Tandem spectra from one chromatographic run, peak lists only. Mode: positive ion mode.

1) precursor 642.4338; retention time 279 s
119.086 14
239.238 5
385.293 12
487.349 9
491.346 5
505.352 26
513.190 5
568.255 4
569.264 6
625.320 66
625.413 100
642.437 60

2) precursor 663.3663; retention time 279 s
59.065 6
184.072 25
185.075 4
186.082 3
223.038 4
323.229 2
495.284 16
509.176 11
509.203 4
540.051 7
551.330 4
551.347 3
565.260 3
603.362 9
603.409 9
607.403 6
621.277 4
621.305 15
621.331 21
622.299 9
622.328 7
627.448 7
663.362 100

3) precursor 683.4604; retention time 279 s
510.182 10
511.190 13
566.253 5
567.253 12
622.311 15
623.318 100
643.289 38
683.465 56

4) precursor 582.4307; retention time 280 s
129.054 6
223.057 6
279.120 6
395.324 4
397.074 5
413.328 48
431.334 68
453.122 8
509.194 15
547.388 10
547.479 7
565.249 100
565.409 56

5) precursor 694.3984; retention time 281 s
74.098 8
509.182 1
565.248 1
579.531 21
621.310 13
692.194 1
694.396 100

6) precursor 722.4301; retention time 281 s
102.128 30
509.184 6
565.248 5
621.309 77
722.424 100

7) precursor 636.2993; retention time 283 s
219.180 9
509.172 10
509.194 38
526.477 15
565.256 10
619.447 39
621.277 20
621.310 100
621.341 42
636.299 11

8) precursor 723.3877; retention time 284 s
102.129 38
103.132 7
510.187 5
566.250 4
621.310 21
622.314 100

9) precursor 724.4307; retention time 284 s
102.128 10
103.087 1
103.132 3
184.073 2
511.185 2
567.241 2
621.295 2
621.317 4
622.314 10
623.315 33
643.289 2
683.233 15
722.132 2
724.429 100

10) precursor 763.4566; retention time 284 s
143.117 5
143.155 100
703.301 11
763.459 55

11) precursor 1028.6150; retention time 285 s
509.182 4
565.245 8
621.310 100
638.336 47
1028.609 21

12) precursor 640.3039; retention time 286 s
455.129 5
510.189 12
511.191 22
566.251 6
567.254 22
622.313 5
623.315 100

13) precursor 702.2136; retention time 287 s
207.032 3
223.063 11
266.999 9
281.051 15
297.082 8
315.093 3
341.017 23
355.070 50
371.102 52
429.088 38
445.120 39
519.138 3
643.292 5
644.295 11
667.176 13
685.186 3
702.213 100

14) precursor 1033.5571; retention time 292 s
413.266 45
643.292 75
1033.572 100

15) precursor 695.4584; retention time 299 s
580.540 100

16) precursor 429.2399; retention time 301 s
59.060 3
59.066 1
88.110 2
165.091 13
219.077 4
383.343 2
393.214 3
412.329 2
412.401 3
429.238 100

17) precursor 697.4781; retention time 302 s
59.061 4
514.460 75
637.305 15
637.342 4
638.451 100
680.493 7

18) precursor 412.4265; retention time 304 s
55.058 7
59.060 10
59.064 16
86.100 5
88.116 5
134.066 9
297.275 29
301.141 10
311.217 10
353.018 14
394.121 7
395.353 15
395.390 100
412.425 60

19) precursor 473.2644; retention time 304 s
59.063 21
301.136 12
413.268 100
415.275 4
417.148 4
417.166 8
473.263 75

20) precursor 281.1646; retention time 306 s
149.023 55
150.027 76
151.028 100
206.088 9
207.092 15
281.168 21

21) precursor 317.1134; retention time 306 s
59.063 2
196.918 4
197.086 1
256.963 30
275.161 8
317.116 100

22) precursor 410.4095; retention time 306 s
59.063 43
113.130 4
132.137 23
132.161 4
149.023 41
150.026 29
151.029 25
343.207 4
352.355 7
375.327 7
392.276 8
393.273 19
393.289 35
393.305 36
393.367 46
410.409 100

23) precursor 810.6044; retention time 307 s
184.073 44
697.522 12
699.518 5
750.470 12
752.523 100
792.587 70

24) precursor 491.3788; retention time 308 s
59.063 100
100.112 43
101.106 7
101.111 13
357.304 34
459.369 20

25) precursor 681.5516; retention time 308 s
468.469 1
474.465 1
498.485 12
509.187 2
565.238 2
621.308 8
622.474 24
664.462 2
679.385 2
681.548 100

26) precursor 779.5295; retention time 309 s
184.070 5
514.456 7
638.449 18
638.489 4
697.522 65
779.532 100

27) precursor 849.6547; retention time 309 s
184.073 22
675.543 100
849.655 82

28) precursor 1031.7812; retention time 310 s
492.461 1
492.484 1
514.450 2
630.449 1
654.452 1
664.969 1
694.520 14
694.992 2
695.013 4
697.494 1
697.528 5
697.552 2
698.494 1
698.526 2
698.557 1
786.044 1
837.501 3
856.549 1
857.589 1
970.029 1
1002.252 1
1029.008 1
1031.786 100

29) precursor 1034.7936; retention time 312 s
514.458 6
638.452 18
697.524 100
698.531 20
1034.789 46

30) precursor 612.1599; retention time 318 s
207.032 13
223.065 26
267.001 6
268.972 5
281.053 100
297.082 53
299.061 17
334.185 4
355.071 98
371.095 8
373.078 7
487.051 5
595.136 8
595.157 9
612.162 74

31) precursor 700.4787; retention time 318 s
146.982 14
184.073 61
495.429 11
495.451 10
517.420 67
517.465 11
517.487 11
537.457 5
641.421 100
641.468 20
664.477 7
665.491 5
675.547 16
683.511 14
683.583 13
698.242 5

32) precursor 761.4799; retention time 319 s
184.073 17
219.176 4
702.563 12
703.564 100
723.533 6
731.519 4
761.487 4

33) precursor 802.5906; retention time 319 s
184.073 24
784.585 100
802.588 96

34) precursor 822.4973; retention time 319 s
184.072 25
219.176 2
496.343 4
586.335 3
604.314 3
628.340 1
639.481 2
639.513 2
664.492 2
665.465 6
678.502 2
724.548 13
739.543 1
740.499 3
763.461 3
763.496 6
804.537 10
804.568 14
822.500 100

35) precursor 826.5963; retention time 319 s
184.074 18
808.582 100
826.588 84

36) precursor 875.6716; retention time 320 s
184.073 21
701.560 100
875.672 84

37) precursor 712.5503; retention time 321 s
59.062 23
184.071 33
540.469 17
664.467 32
665.461 5
700.501 5
701.558 100
702.556 24

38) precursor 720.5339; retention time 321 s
86.099 1
184.072 4
185.074 1
205.082 1
262.256 1
280.257 1
313.133 1
346.020 1
391.298 1
432.256 1
461.783 1
489.273 1
500.484 6
501.487 1
518.488 4
518.517 1
519.486 2
621.316 1
621.345 6
650.420 1
690.988 5
691.485 2
691.505 1
718.225 1
720.529 100

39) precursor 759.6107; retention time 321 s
184.073 25
701.560 100

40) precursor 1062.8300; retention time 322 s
184.069 11
540.472 6
664.474 10
665.460 4
701.526 6
701.560 51
702.551 19
723.490 4
723.542 100
724.548 45
725.546 16
739.503 6
1003.437 7
1032.533 15

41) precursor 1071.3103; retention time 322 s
104.111 1
184.077 1
500.479 1
664.475 2
680.462 3
701.569 1
720.521 1
720.543 2
720.560 1
721.036 10
723.530 6
723.552 5
724.543 3
725.552 3
863.505 1
864.504 2
994.619 2
1011.444 3
1068.368 3
1071.311 100

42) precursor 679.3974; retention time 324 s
59.062 48
184.074 100
185.076 30
186.079 12
621.343 34

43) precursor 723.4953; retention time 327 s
540.474 52
664.466 100

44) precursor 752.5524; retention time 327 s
132.137 16
184.071 100
413.268 6
450.294 4
469.349 6
540.461 9
569.504 11
652.479 5
653.445 5
664.456 5
693.458 21
693.511 8
699.541 31
711.564 8
723.523 40
724.523 13
735.431 8
735.536 11

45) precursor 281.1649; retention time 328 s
149.023 48
150.026 85
151.028 100
205.089 4
206.085 5
207.094 12
281.164 20

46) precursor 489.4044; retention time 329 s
59.062 17
317.108 8
406.240 6
429.365 9
431.344 4
489.406 100

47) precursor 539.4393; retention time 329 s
59.063 43
86.033 3
88.112 10
102.126 5
161.091 6
261.105 5
282.040 4
495.288 7
522.435 44
539.438 100

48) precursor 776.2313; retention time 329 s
184.073 3
207.031 3
223.063 8
266.998 8
281.051 20
297.082 7
341.019 18
355.070 46
371.102 49
389.112 3
415.038 3
429.090 25
445.120 29
503.107 19
519.137 8
741.196 21
776.232 100

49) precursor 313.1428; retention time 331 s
65.038 5
91.054 81
149.022 100
205.083 37
313.147 40

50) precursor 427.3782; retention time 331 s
81.076 5
105.029 15
121.104 9
139.110 32
165.093 7
185.117 100
203.120 7
297.255 22
315.248 14
410.424 6
427.383 78

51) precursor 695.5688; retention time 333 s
482.478 2
488.500 2
512.500 10
580.531 27
622.386 2
636.492 18
636.527 2
678.518 1
695.565 100

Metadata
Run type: pooled QC
Method: QTOF positive mode
Study: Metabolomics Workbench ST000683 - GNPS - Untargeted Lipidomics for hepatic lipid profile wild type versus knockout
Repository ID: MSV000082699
